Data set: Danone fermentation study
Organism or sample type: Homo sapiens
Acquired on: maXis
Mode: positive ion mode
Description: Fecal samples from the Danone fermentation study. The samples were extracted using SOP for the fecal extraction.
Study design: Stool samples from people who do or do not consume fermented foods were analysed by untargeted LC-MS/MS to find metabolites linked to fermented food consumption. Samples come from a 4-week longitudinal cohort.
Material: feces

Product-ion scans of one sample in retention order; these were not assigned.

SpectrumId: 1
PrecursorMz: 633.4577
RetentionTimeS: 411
m_z: [90.976,128.110,154.125,269.139,275.146,337.100,411.129,507.199,630.242,630.405,631.244,631.373,631.434,633.455]
height: [16,12,12,14,13,19,23,20,59,15,25,27,17,1000]

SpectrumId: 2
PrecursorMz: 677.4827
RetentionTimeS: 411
m_z: [183.090,199.040,220.115,254.876,337.070,337.103,338.110,365.136,366.139,529.315,674.507,675.371,675.462,677.481]
height: [12,12,12,16,16,95,19,147,34,14,21,19,18,1000]

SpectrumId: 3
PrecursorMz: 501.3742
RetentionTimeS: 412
m_z: [499.375,501.377]
height: [911,1000]

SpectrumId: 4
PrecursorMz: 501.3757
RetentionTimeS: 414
m_z: [498.374,499.375,501.378]
height: [29,575,1000]

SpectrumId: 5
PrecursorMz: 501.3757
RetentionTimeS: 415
m_z: [149.072,159.115,186.904,226.954,255.143,289.959,303.121,342.260,362.922,498.274,498.316,498.356,499.374,501.376]
height: [8,9,10,20,10,7,8,9,12,8,10,9,177,1000]

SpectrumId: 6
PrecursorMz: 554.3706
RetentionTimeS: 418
m_z: [99.079,117.090,135.107,175.136,186.124,226.947,236.133,239.125,271.154,290.688,367.268,551.384,552.362,554.375]
height: [28,55,27,36,61,26,33,22,21,24,23,48,22,1000]

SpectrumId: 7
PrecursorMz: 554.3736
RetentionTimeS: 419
m_z: [81.074,117.089,123.042,175.132,177.097,226.963,256.162,331.860,337.116,352.889,447.289,505.327,551.360,554.372]
height: [23,30,22,31,27,45,22,33,25,25,27,24,38,1000]

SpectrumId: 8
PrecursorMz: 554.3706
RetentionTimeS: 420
m_z: [81.032,131.073,142.129,178.173,221.137,273.186,337.197,424.820,536.346,537.416,545.342,551.262,551.651,554.373]
height: [47,46,41,38,38,61,39,47,52,43,49,34,38,1000]

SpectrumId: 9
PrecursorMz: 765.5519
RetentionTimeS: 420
m_z: [228.193,241.042,264.928,284.877,338.109,338.205,342.789,365.142,451.264,636.539,655.871,716.943,762.594,762.988]
height: [388,338,388,400,388,338,325,338,1000,338,325,463,350,400]

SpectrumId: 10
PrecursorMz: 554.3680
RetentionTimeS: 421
m_z: [131.070,137.059,177.119,186.126,215.137,242.282,282.195,327.201,332.078,450.241,503.313,552.361,552.398,554.375]
height: [27,39,43,52,35,30,36,28,28,27,29,69,29,1000]

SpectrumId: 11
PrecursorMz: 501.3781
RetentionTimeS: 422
m_z: [112.130,226.950,305.055,310.317,312.707,372.987,376.376,399.289,457.180,471.014,498.321,498.370,499.375,501.378]
height: [8,19,6,7,6,7,7,7,7,10,15,10,140,1000]

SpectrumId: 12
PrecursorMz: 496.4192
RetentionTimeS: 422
m_z: [90.977,95.084,100.120,133.084,147.105,155.009,226.946,265.164,283.177,479.398,480.394,494.250,494.567,496.426]
height: [428,437,260,479,269,252,647,244,344,706,269,311,639,1000]

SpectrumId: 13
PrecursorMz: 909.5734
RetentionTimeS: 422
m_z: [186.912,277.217,299.200,340.086,525.310,614.430,863.491,863.571,905.900,906.022,906.511,906.968,907.527,909.571]
height: [129,70,95,75,68,78,68,73,73,80,104,83,221,1000]

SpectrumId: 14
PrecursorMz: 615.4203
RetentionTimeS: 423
m_z: [121.064,128.955,133.087,279.204,337.102,359.219,365.135,369.241,394.322,409.336,601.370,613.372,613.422,615.427]
height: [60,56,52,50,56,62,103,52,56,54,54,87,99,1000]

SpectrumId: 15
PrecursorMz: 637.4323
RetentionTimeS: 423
m_z: [156.063,158.962,164.942,325.198,337.104,338.111,433.926,484.348,571.363,633.450,634.384,634.456,635.450,637.436]
height: [48,54,52,71,82,70,45,47,45,201,96,1000,287,519]

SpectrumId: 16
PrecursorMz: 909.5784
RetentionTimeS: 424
m_z: [226.951,287.003,340.983,369.902,451.255,487.338,520.354,669.775,864.575,906.003,906.050,907.488,907.576,909.581]
height: [66,39,52,40,40,41,44,37,73,39,54,46,63,1000]

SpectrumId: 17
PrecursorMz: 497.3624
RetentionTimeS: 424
m_z: [81.030,158.967,168.096,198.120,226.953,439.195,479.410,480.395,494.568,495.260,495.344,495.574,495.764,497.360]
height: [41,77,37,37,97,54,83,65,101,122,98,68,37,1000]

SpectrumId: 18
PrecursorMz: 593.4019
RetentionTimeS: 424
m_z: [164.928,171.108,225.221,337.193,576.298,589.421,590.431,590.583,590.897,591.319,591.380,591.435,593.403]
height: [65,41,44,41,59,147,1000,63,62,79,91,276,797]

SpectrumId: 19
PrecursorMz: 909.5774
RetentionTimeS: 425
m_z: [188.098,198.080,213.016,295.182,305.180,425.077,438.777,439.234,665.454,863.589,864.580,907.548,907.602,909.575]
height: [33,36,32,32,51,32,36,37,43,87,48,71,59,1000]

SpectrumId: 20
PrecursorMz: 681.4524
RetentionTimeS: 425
m_z: [337.109,338.109,338.220,365.136,366.136,369.302,567.299,615.409,677.489,678.397,678.474,679.430,679.485,681.452]
height: [230,84,61,1000,374,57,54,81,74,77,277,72,105,925]

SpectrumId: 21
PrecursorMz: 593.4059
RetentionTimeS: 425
m_z: [337.102,589.426,590.432,591.321,591.436,593.400]
height: [53,91,1000,47,243,610]

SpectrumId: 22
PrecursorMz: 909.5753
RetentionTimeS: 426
m_z: [128.954,226.956,243.945,441.992,498.899,691.958,697.328,722.905,805.536,863.577,870.942,906.673,907.541,909.574]
height: [58,109,56,62,65,54,69,71,58,71,54,62,85,1000]

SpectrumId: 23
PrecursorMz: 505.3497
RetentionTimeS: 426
m_z: [121.101,128.934,157.098,281.172,337.159,342.083,392.161,405.305,422.083,464.310,465.335,502.379,503.384,505.347]
height: [60,53,42,44,57,39,42,44,39,39,41,276,154,1000]

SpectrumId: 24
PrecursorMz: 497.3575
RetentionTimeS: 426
m_z: [87.045,89.059,147.106,285.287,440.376,454.358,455.179,479.396,494.569,495.279,495.348,495.415,495.566,497.361]
height: [68,85,50,58,47,47,58,52,93,98,154,49,61,1000]

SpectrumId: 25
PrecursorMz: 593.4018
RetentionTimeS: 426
m_z: [138.139,257.187,261.087,310.306,393.350,411.364,412.364,429.388,465.248,589.437,590.432,591.307,591.438,593.402]
height: [52,46,50,58,88,1000,352,73,69,56,563,82,198,620]

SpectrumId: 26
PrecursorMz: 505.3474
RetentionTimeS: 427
m_z: [127.115,172.049,225.102,232.123,438.162,502.379,503.273,503.325,503.380,505.346]
height: [37,45,37,40,42,906,76,51,246,1000]

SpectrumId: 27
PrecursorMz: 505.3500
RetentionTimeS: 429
m_z: [143.112,151.060,186.914,194.087,210.134,215.083,226.958,501.376,502.271,502.383,502.844,503.352,503.373,505.348]
height: [45,35,52,36,33,51,59,32,32,319,32,94,118,1000]

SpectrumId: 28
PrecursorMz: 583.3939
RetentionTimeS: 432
m_z: [158.962,175.133,186.122,205.070,215.139,292.191,306.668,447.301,463.262,521.350,563.355,581.007,581.394,583.392]
height: [26,22,28,30,22,24,22,22,24,24,25,25,22,1000]

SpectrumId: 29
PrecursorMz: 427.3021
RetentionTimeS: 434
m_z: [120.086,157.105,163.070,171.104,180.188,183.183,197.118,199.145,211.096,212.156,311.299,365.718,425.248,427.301]
height: [44,45,51,44,52,51,45,47,42,40,66,87,68,1000]

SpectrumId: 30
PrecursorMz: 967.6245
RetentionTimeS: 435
m_z: [219.008,239.239,378.719,379.291,429.280,613.406,616.703,657.694,703.441,882.602,910.799,921.623,923.606,967.625]
height: [80,56,77,57,57,70,56,54,54,56,54,106,71,1000]

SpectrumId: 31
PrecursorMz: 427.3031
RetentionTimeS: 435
m_z: [76.035,107.967,123.118,133.101,137.128,164.931,169.099,177.177,187.150,300.891,365.137,425.288,425.338,427.302]
height: [42,37,49,37,48,43,45,40,42,40,46,219,118,1000]

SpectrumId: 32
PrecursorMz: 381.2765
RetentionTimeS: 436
m_z: [128.955,139.110,147.117,160.059,197.078,295.242,338.792,366.303,379.200,379.261,381.279]
height: [132,76,97,116,66,60,97,82,63,123,1000]

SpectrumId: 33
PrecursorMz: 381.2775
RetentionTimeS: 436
m_z: [92.865,138.090,293.090,319.251,333.288,335.277,348.917,381.277]
height: [45,42,34,32,31,41,39,1000]

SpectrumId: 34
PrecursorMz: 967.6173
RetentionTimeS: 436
m_z: [87.043,321.162,365.132,515.916,579.163,730.740,767.563,817.689,921.628,922.613,963.684,965.589,965.678,967.620]
height: [61,45,49,44,46,45,42,45,98,84,61,53,61,1000]

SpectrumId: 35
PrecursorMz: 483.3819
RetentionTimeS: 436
m_z: [135.119,189.164,202.968,257.085,258.225,288.916,325.208,345.155,438.972,480.335,480.542,481.257,481.308,481.369]
height: [171,123,206,192,212,110,178,110,164,158,110,233,384,1000]

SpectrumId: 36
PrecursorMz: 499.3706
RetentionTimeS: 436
m_z: [155.095,175.055,226.952,239.911,247.163,279.164,355.221,381.099,441.200,479.382,497.272,497.365,497.458,499.377]
height: [36,37,71,35,37,40,34,42,56,41,385,721,36,1000]

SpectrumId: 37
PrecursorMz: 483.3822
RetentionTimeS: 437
m_z: [87.044,88.048,177.102,213.089,227.078,241.198,310.662,366.807,415.133,443.172,458.294,481.162,481.360,483.379]
height: [49,47,49,46,80,47,47,47,46,55,62,68,241,1000]

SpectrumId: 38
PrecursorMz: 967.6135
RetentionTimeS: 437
m_z: [180.074,226.951,227.070,284.844,457.269,510.719,575.678,661.530,745.280,786.600,921.605,932.389,965.588,967.612]
height: [46,50,41,41,52,59,56,52,49,46,128,53,56,1000]

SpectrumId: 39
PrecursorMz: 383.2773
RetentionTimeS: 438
m_z: [111.119,198.956,256.964,281.134,365.311,381.277,383.275]
height: [79,72,56,72,52,200,1000]

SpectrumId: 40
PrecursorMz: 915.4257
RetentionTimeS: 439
m_z: [179.064,226.950,247.937,315.095,316.094,337.108,527.232,545.251,565.965,601.310,602.313,603.319,789.991]
height: [85,41,56,104,60,48,93,47,64,1000,266,94,83]

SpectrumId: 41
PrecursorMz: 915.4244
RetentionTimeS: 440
m_z: [315.098,499.244,501.254,527.230,545.242,601.212,601.313,602.317,603.318,677.971,789.997]
height: [223,98,61,47,46,42,1000,323,146,74,108]

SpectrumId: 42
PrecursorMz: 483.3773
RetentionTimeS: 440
m_z: [186.918,281.246,283.179,312.232,342.177,412.848,444.355,449.255,464.526,480.229,481.270,481.363,481.432,483.377]
height: [39,32,50,34,46,31,44,56,31,63,410,439,87,1000]

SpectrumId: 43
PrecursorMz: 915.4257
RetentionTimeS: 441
m_z: [179.068,226.955,229.924,259.036,315.098,433.945,471.177,527.238,545.250,601.207,601.312,602.315,603.331,911.640]
height: [57,69,40,65,78,43,59,69,83,43,1000,362,103,114]

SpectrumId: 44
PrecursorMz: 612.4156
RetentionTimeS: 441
m_z: [117.089,126.099,162.943,175.134,272.982,411.326,445.272,593.358,609.264,609.331,609.391,610.343,610.397,612.415]
height: [82,84,87,125,79,82,84,87,114,112,234,117,84,1000]

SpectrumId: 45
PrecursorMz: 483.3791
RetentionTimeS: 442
m_z: [128.955,157.108,170.947,177.048,260.142,306.155,336.218,346.976,361.070,469.336,469.953,481.283,481.363,483.381]
height: [32,43,69,35,42,46,48,45,34,38,40,248,329,1000]

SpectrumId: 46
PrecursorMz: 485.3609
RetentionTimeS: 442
m_z: [81.034,95.089,206.137,264.174,283.203,337.311,407.053,429.408,482.353,483.379,483.795,485.358]
height: [31,32,33,32,30,29,34,28,38,632,26,1000]

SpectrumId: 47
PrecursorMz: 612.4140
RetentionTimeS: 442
m_z: [90.966,175.131,215.142,296.889,411.365,575.822,585.230,601.935,608.891,609.369,609.413,610.326,610.893,612.415]
height: [45,90,47,43,42,48,43,52,54,51,159,45,58,1000]

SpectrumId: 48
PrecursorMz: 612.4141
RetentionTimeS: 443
m_z: [117.091,175.139,215.146,229.085,233.179,273.183,495.440,575.334,608.871,609.308,609.399,609.910,609.945,612.417]
height: [29,35,54,21,28,38,21,39,56,22,162,31,50,1000]

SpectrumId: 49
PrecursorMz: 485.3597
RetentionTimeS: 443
m_z: [99.081,125.095,204.921,226.947,313.205,365.093,444.342,451.377,466.344,482.370,482.431,483.297,483.379,485.358]
height: [34,42,42,57,35,40,35,45,39,73,48,77,789,1000]

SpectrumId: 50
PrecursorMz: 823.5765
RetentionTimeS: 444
m_z: [226.931,247.135,319.145,336.155,423.311,426.288,483.382,513.364,819.500,819.575,820.501,820.556,820.600,823.575]
height: [52,59,56,52,61,56,106,61,128,75,151,90,113,1000]

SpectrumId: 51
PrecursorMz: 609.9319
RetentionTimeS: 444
m_z: [186.120,200.952,233.174,239.103,392.823,404.920,439.797,563.393,575.352,575.403,601.934,607.409,608.383,609.930]
height: [217,317,242,211,211,261,224,267,267,298,224,335,1000,770]

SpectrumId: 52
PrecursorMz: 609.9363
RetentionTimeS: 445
m_z: [90.979,117.089,175.132,226.954,282.171,445.305,525.699,575.330,585.346,601.425,601.932,607.397,608.374,608.436]
height: [144,244,164,181,117,164,144,217,141,134,124,298,1000,124]

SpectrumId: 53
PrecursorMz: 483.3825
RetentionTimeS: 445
m_z: [132.080,165.126,175.109,178.117,209.123,211.009,245.136,286.124,292.138,314.852,463.295,481.284,481.364,483.379]
height: [35,41,57,32,38,33,35,32,51,45,36,63,375,1000]

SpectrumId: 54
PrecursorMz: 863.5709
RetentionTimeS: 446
m_z: [168.069,252.152,259.206,408.032,416.310,430.911,432.937,443.194,566.749,802.996,859.622,860.633,861.584,863.583]
height: [89,127,89,136,100,91,94,118,121,145,100,94,115,1000]

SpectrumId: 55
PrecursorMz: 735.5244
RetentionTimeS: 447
m_z: [150.129,164.942,226.952,327.266,337.111,556.512,610.747,727.271,729.461,732.450,732.500,733.504,733.549,735.530]
height: [27,32,72,27,54,33,30,36,69,43,43,44,68,1000]

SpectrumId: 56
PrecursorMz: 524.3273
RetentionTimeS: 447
m_z: [87.043,127.073,164.110,164.926,171.098,200.119,437.679,487.278,487.357,521.328,521.443,521.862,522.606,524.325]
height: [211,102,93,96,81,93,96,87,87,136,93,223,306,1000]

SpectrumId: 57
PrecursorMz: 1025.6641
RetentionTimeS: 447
m_z: [87.043,119.046,226.954,529.331,556.514,758.435,818.352,979.627,979.657,1021.642,1021.749,1022.108,1022.734,1025.664]
height: [35,36,66,35,39,44,35,51,71,46,64,38,54,1000]

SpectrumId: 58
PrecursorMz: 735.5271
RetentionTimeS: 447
m_z: [87.043,89.060,158.963,337.106,338.108,365.136,467.306,490.831,509.404,647.359,668.857,707.430,729.449,735.527]
height: [60,31,32,68,44,49,33,35,50,31,34,32,38,1000]

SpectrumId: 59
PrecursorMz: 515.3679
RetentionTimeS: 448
m_z: [81.071,158.963,223.136,242.919,243.911,250.150,271.213,371.257,371.412,430.325,512.527,513.313,513.357,515.369]
height: [41,51,46,41,42,56,51,102,54,55,52,94,302,1000]

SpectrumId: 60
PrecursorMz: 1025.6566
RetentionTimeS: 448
m_z: [140.066,200.949,234.096,313.158,337.104,814.675,864.624,886.512,904.591,921.618,979.669,1021.694,1023.662,1025.661]
height: [65,98,60,69,85,65,64,69,60,71,64,69,71,1000]
